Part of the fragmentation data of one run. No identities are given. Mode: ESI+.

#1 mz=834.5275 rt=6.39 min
ABUNDANT [above 33% of base peak]: 223.151 249.169 631.425 101.028 183.117 613.408 155.083 563.373 681.457 161.058
LESS ABUNDANT [8-33%]: 595.400 581.387 359.251 545.365 123.052 632.421 291.147 614.411

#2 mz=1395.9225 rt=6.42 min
ABUNDANT [above 33% of base peak]: 1395.923
LOW ABUNDANCE [below 8%]: 709.452 706.440 495.327

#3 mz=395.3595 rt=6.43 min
ABUNDANT [above 33% of base peak]: 145.076 159.093 395.359 133.074 147.091 131.058 105.039 173.111 157.076
LESS ABUNDANT [8-33%]: 95.053 161.109 199.128 213.145 107.056 109.071 119.057 81.035 143.059

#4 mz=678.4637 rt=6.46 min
ABUNDANT [above 33% of base peak]: 223.151 183.117
LESS ABUNDANT [8-33%]: 263.187 129.027 251.110 109.070 147.091 224.154 373.227 155.082 139.085 289.205 123.053 187.125 587.395 191.122 173.109 175.126

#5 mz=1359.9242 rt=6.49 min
ABUNDANT [above 33% of base peak]: 223.151 263.184 587.393 619.418
LESS ABUNDANT [8-33%]: 269.123 391.241 605.402 333.193 637.429 569.381 183.116 373.232 687.471 620.421 655.443 251.113 224.156 351.279

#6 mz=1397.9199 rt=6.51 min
ABUNDANT [above 33% of base peak]: 1397.917 1395.920
LOW ABUNDANCE [below 8%]: 1394.897 709.453 495.322 717.454 1395.774 1393.906 703.432 263.184

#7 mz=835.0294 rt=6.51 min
ABUNDANT [above 33% of base peak]: 223.151 249.169 183.116 155.082 101.028 613.413 631.420 161.056 563.373 681.463 581.384 123.052 545.358 595.402
LESS ABUNDANT [8-33%]: 632.428 291.145 359.248 341.238

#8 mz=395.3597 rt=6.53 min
ABUNDANT [above 33% of base peak]: 145.075 159.093 395.360 147.091 133.074
LESS ABUNDANT [8-33%]: 95.053 131.058 173.110 157.078 105.039 107.054 199.129 213.146 161.109 117.041 255.195 109.070 121.072

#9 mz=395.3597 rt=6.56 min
ABUNDANT [above 33% of base peak]: 145.075 159.092 133.074 395.358 147.092 173.108 107.056 95.053
LESS ABUNDANT [8-33%]: 81.035 157.076 131.057 109.070 199.129 93.038 105.039 185.111 213.145 117.040

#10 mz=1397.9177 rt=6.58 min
ABUNDANT [above 33% of base peak]: 1397.918 1395.923
LOW ABUNDANCE [below 8%]: 223.151 709.454 1394.907 495.325 1393.908 263.184 717.463 129.027 703.443

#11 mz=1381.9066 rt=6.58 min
ABUNDANT [above 33% of base peak]: 1381.906
LESS ABUNDANT [8-33%]: 1379.903 1378.912
LOW ABUNDANCE [below 8%]: 1377.909 223.152 263.184 224.156 267.218 264.188 155.082 709.457 183.117 123.052 596.400 268.225 628.432 664.447 307.213

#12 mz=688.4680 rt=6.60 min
ABUNDANT [above 33% of base peak]: 223.151 263.185
LESS ABUNDANT [8-33%]: 155.082 267.218 183.115 97.034 147.092 123.052 251.113 191.123 107.055 119.056 373.265 159.093 219.156 151.086 224.154 163.089

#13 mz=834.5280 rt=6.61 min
ABUNDANT [above 33% of base peak]: 765.532 249.170 183.116 223.150 631.421 613.412 101.029 681.459 563.370 155.081
LESS ABUNDANT [8-33%]: 545.363 581.386 293.200 231.157 766.542 632.422 663.451 291.145

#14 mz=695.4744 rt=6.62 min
ABUNDANT [above 33% of base peak]: 223.150 263.186 183.116 135.090 267.216 155.081 161.107
LESS ABUNDANT [8-33%]: 191.123 163.126 133.074 149.107 187.127 139.085 355.253 147.091 109.071 167.120 145.076

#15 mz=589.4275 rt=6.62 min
ABUNDANT [above 33% of base peak]: 589.428
LESS ABUNDANT [8-33%]: 411.355
LOW ABUNDANCE [below 8%]: 412.362 429.375

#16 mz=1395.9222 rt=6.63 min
ABUNDANT [above 33% of base peak]: 1395.922
LOW ABUNDANCE [below 8%]: 709.449 706.944 706.445 495.327 710.460

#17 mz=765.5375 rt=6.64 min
ABUNDANT [above 33% of base peak]: 765.537
LOW ABUNDANCE [below 8%]: 101.027

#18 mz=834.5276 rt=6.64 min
ABUNDANT [above 33% of base peak]: 223.151 249.169 631.419 183.117 101.028 681.459 613.409 563.371 155.082 581.382 595.398 632.424
LESS ABUNDANT [8-33%]: 663.447 359.249 123.052 161.057 682.462 291.146

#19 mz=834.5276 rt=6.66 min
ABUNDANT [above 33% of base peak]: 249.169 223.151 183.116 631.421 101.029 155.082 613.409 563.372 581.382 681.458
LESS ABUNDANT [8-33%]: 305.236 123.052 632.421 595.399 159.093 359.249 161.057 614.409

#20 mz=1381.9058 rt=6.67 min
ABUNDANT [above 33% of base peak]: 1381.906
LOW ABUNDANCE [below 8%]: 1379.897 1378.909 1377.913 223.153 263.191 495.324 264.188 709.444 245.173 333.196 695.438 218.140

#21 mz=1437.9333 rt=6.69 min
ABUNDANT [above 33% of base peak]: 1437.932
LOW ABUNDANCE [below 8%]: 495.320 1377.915 1381.917 1153.668 1435.868 1411.949 751.465 677.449 1435.974 263.186 709.443

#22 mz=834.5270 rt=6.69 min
ABUNDANT [above 33% of base peak]: 101.028 183.117 249.170 223.153 631.417 581.383 563.372 681.455 613.414 155.084 161.059
LESS ABUNDANT [8-33%]: 225.058 595.398 599.394 291.145 359.247 123.052 139.084

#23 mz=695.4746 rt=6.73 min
ABUNDANT [above 33% of base peak]: 183.117 223.151 263.185 155.082
LESS ABUNDANT [8-33%]: 159.092 121.073 161.110 191.122 99.048 145.076 149.108 139.085 267.218 173.110 109.071 135.091 165.104 123.051

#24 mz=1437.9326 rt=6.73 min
ABUNDANT [above 33% of base peak]: 1437.933
LOW ABUNDANCE [below 8%]: 495.325 751.459 709.448 1381.923 263.185 1435.868

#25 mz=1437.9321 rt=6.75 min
ABUNDANT [above 33% of base peak]: 1437.931
LOW ABUNDANCE [below 8%]: 751.476 495.324 709.456 1435.904 1377.917 496.337 710.458

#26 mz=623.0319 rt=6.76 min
ABUNDANT [above 33% of base peak]: 623.032 540.004 477.984
LESS ABUNDANT [8-33%]: 558.015 393.962 475.989 455.983 413.971 541.006 415.965
LOW ABUNDANCE [below 8%]: 331.943 351.950 457.981 289.929 291.926 395.957 353.947 269.925

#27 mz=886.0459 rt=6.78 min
ABUNDANT [above 33% of base peak]: 157.025 185.023 96.996 249.081
LESS ABUNDANT [8-33%]: 101.028 161.057 223.151 199.040 249.169 613.411 595.399 129.027 681.459 563.372 250.084 631.419 663.447 183.117

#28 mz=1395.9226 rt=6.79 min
ABUNDANT [above 33% of base peak]: 1395.922
LOW ABUNDANCE [below 8%]: 709.452 706.444 495.326 223.151 1393.910 706.946

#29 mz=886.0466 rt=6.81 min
ABUNDANT [above 33% of base peak]: 157.025 185.024 96.996 249.081
LESS ABUNDANT [8-33%]: 101.028 199.039 223.152 161.058 249.169 155.082 681.460 613.409 129.027 595.398 131.007 631.420 399.247 563.373

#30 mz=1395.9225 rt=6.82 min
ABUNDANT [above 33% of base peak]: 1395.923
LOW ABUNDANCE [below 8%]: 709.454 706.443 706.945 223.151 495.326 263.185

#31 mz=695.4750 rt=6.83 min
ABUNDANT [above 33% of base peak]: 223.151 263.186 183.117 267.217 155.082 123.052 191.123
LESS ABUNDANT [8-33%]: 159.093 149.107 107.055 147.092 145.075 577.388 595.398 135.090 125.068 307.215 373.266

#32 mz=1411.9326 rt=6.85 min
ABUNDANT [above 33% of base peak]: 1411.933
LOW ABUNDANCE [below 8%]: 717.459 1409.925 1409.431 714.952 714.450 495.327 1410.430 1408.924 715.444

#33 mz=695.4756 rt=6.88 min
ABUNDANT [above 33% of base peak]: 223.151 263.186 183.117 155.082 692.320 267.219 191.123 123.051 107.055 121.073
LESS ABUNDANT [8-33%]: 289.204 125.068 307.215 149.107 147.092 245.173 159.092 145.076

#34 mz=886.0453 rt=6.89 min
ABUNDANT [above 33% of base peak]: 157.025 185.023 96.997 249.082 161.057
LESS ABUNDANT [8-33%]: 223.152 199.042 101.028 129.027 613.410 249.168 291.151 116.990 553.253 226.936 681.454 409.290 341.240

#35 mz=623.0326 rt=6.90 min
ABUNDANT [above 33% of base peak]: 623.032 540.004 477.985
LESS ABUNDANT [8-33%]: 558.014 475.990 455.983 393.964 415.966 413.970 541.007
LOW ABUNDANCE [below 8%]: 331.944 289.931 351.952 353.948 457.978 329.946 395.961

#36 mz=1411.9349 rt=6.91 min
ABUNDANT [above 33% of base peak]: 1411.933
LESS ABUNDANT [8-33%]: 691.315
LOW ABUNDANCE [below 8%]: 692.321 645.213 223.150 1409.901 263.187 495.326 165.105 245.170 720.943 473.236 619.418 191.102 411.330 596.201

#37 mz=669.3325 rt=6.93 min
ABUNDANT [above 33% of base peak]: 369.174 613.269 669.332 181.004 313.108 557.206
LESS ABUNDANT [8-33%]: 614.271 370.177 283.096 245.078 189.009 558.207
LOW ABUNDANCE [below 8%]: 314.112 83.016 227.027 615.279 174.994 257.043

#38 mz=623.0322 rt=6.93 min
ABUNDANT [above 33% of base peak]: 623.031 540.003
LESS ABUNDANT [8-33%]: 477.984 558.015 393.964 475.990 455.983 415.967 541.005 413.971 331.941
LOW ABUNDANCE [below 8%]: 351.952 457.977 311.935 395.958 353.946 125.963

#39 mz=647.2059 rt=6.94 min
ABUNDANT [above 33% of base peak]: 645.207 647.206
LESS ABUNDANT [8-33%]: 508.243 537.252
LOW ABUNDANCE [below 8%]: 534.260 509.255 617.220 535.267 620.216 435.217 619.210 538.244 547.185 546.189 565.288 264.251 618.211 523.231

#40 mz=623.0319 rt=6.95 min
ABUNDANT [above 33% of base peak]: 623.032 540.003 477.985
LESS ABUNDANT [8-33%]: 558.016 393.963 475.990 455.982 415.965 413.970 541.008 331.944 351.951
LOW ABUNDANCE [below 8%]: 289.930 457.976 353.948 478.983 290.914 395.957

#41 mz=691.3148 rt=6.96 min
ABUNDANT [above 33% of base peak]: 691.316
LOW ABUNDANCE [below 8%]: 155.082 125.068 689.488 226.930 267.217 183.118 201.145 350.294 263.185 173.110 149.104 147.092 551.256 353.152 133.073 119.059 264.185

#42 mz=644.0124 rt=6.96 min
ABUNDANT [above 33% of base peak]: 554.273 553.276 641.290 304.898 508.243
LESS ABUNDANT [8-33%]: 640.285 581.256 555.286 495.262 580.265 520.498 435.215 265.254 503.503 509.242 315.959 363.169 537.262

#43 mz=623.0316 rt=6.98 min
ABUNDANT [above 33% of base peak]: 623.032 540.004
LESS ABUNDANT [8-33%]: 477.986 558.016 393.963 475.989 455.983 415.967 413.971 331.942 541.006
LOW ABUNDANCE [below 8%]: 351.951 289.931 329.946 457.979 353.946 395.960 290.916

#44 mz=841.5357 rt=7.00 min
ABUNDANT [above 33% of base peak]: 101.028 249.168 155.082 183.117 631.421 563.370 223.152 681.458 161.057 595.402 581.379 613.409 129.027 545.357 225.058 663.451 96.995
LESS ABUNDANT [8-33%]: 632.427

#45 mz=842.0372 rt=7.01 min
ABUNDANT [above 33% of base peak]: 101.028 223.152 183.117 249.169 613.411 155.083 631.423 681.459 563.371 161.057 581.386
LESS ABUNDANT [8-33%]: 595.399 545.361 129.027 359.248 632.427 96.996 225.058

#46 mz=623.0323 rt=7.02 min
ABUNDANT [above 33% of base peak]: 623.032 540.004
LESS ABUNDANT [8-33%]: 477.986 558.015 475.988 393.962 455.982 415.965 413.971 541.007 331.944
LOW ABUNDANCE [below 8%]: 351.953 289.931 457.979 291.926 125.963

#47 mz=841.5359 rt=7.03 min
ABUNDANT [above 33% of base peak]: 101.029 223.151 249.168 183.116 613.413 155.083 631.423 681.457 563.371 225.058 161.057
LESS ABUNDANT [8-33%]: 129.027 663.452 595.397 96.997 545.358 581.384 359.248

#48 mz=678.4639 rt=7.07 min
ABUNDANT [above 33% of base peak]: 223.151 129.027 263.186 183.117 147.092
LESS ABUNDANT [8-33%]: 251.112 149.107 155.083 97.033 193.065 267.216 277.129 129.064 107.055 569.383 307.214 587.394 289.200

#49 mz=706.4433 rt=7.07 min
ABUNDANT [above 33% of base peak]: 706.443
LESS ABUNDANT [8-33%]: 397.145 183.117 290.169 369.186 282.153 395.202 351.175 223.151 377.191
LOW ABUNDANCE [below 8%]: 385.219 593.345 398.154 564.324 307.212 155.082 363.207 139.084

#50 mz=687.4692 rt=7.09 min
ABUNDANT [above 33% of base peak]: 223.151
LESS ABUNDANT [8-33%]: 183.117 263.185 129.027 155.082 224.155 251.112 123.052 193.065 129.063 147.091 191.123 619.418 161.108 269.126 289.204 373.266 237.095

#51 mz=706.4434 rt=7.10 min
ABUNDANT [above 33% of base peak]: 706.444
LESS ABUNDANT [8-33%]: 397.145 223.151 183.116 377.191 311.140 282.153 369.188 351.176 395.205 337.160 363.203
LOW ABUNDANCE [below 8%]: 593.343 316.189 290.170 256.134 625.400 398.150

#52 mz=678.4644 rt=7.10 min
ABUNDANT [above 33% of base peak]: 223.150 183.116 129.027 263.188
LESS ABUNDANT [8-33%]: 161.108 123.054 129.065 155.082 121.072 163.088 147.092 109.071 99.049 205.140 181.066 199.149 224.154 277.128

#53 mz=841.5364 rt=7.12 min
ABUNDANT [above 33% of base peak]: 101.028 223.152 183.116 225.058 155.082 613.409 631.420 563.374 249.169 96.996
LESS ABUNDANT [8-33%]: 161.057 111.014 681.457 129.026 663.447 291.146 595.400 251.113

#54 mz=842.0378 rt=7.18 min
ABUNDANT [above 33% of base peak]: 101.028 223.152 249.169 225.058 155.082
LESS ABUNDANT [8-33%]: 613.410 631.420 595.398 111.014 161.058 183.116 563.370 129.027 96.996 663.448 545.360 143.044 581.383

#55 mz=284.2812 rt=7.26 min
ABUNDANT [above 33% of base peak]: 284.282
LESS ABUNDANT [8-33%]: 240.253 88.043 282.267
LOW ABUNDANCE [below 8%]: 69.033 103.064

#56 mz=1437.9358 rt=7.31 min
ABUNDANT [above 33% of base peak]: 1437.930
LOW ABUNDANCE [below 8%]: 675.390 403.243 781.825

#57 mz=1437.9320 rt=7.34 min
ABUNDANT [above 33% of base peak]: 1437.932
LOW ABUNDANCE [below 8%]: 155.048 381.289 382.293 672.729

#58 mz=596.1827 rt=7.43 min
ABUNDANT [above 33% of base peak]: 596.184
LESS ABUNDANT [8-33%]: 568.188 494.150 569.194 550.178
LOW ABUNDANCE [below 8%]: 552.174 567.147 551.180 496.158 570.192 495.151 553.176 466.118 498.157 569.144 467.126 468.116 497.157

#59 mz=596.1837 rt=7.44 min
ABUNDANT [above 33% of base peak]: 596.184
LESS ABUNDANT [8-33%]: 568.190 494.148 550.179
LOW ABUNDANCE [below 8%]: 570.187 567.141 496.153 569.191 495.153 552.177 553.173 551.173 481.132 569.147 497.158 467.124 522.141 494.108

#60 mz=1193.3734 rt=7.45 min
ABUNDANT [above 33% of base peak]: 596.183 598.184 597.186
LESS ABUNDANT [8-33%]: 599.183
LOW ABUNDANCE [below 8%]: 600.184 595.177 640.155

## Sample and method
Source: Rivulariaceae (cyanobacteria)
MS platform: maXis
This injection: method: C18 reversed phase LC-MS/MS, maXis Q-TOF, ESI
Study: Cyanobacteria extracts and fractions - LC-MSMS
Keywords: Rivulariaceae, Cyanobacteria
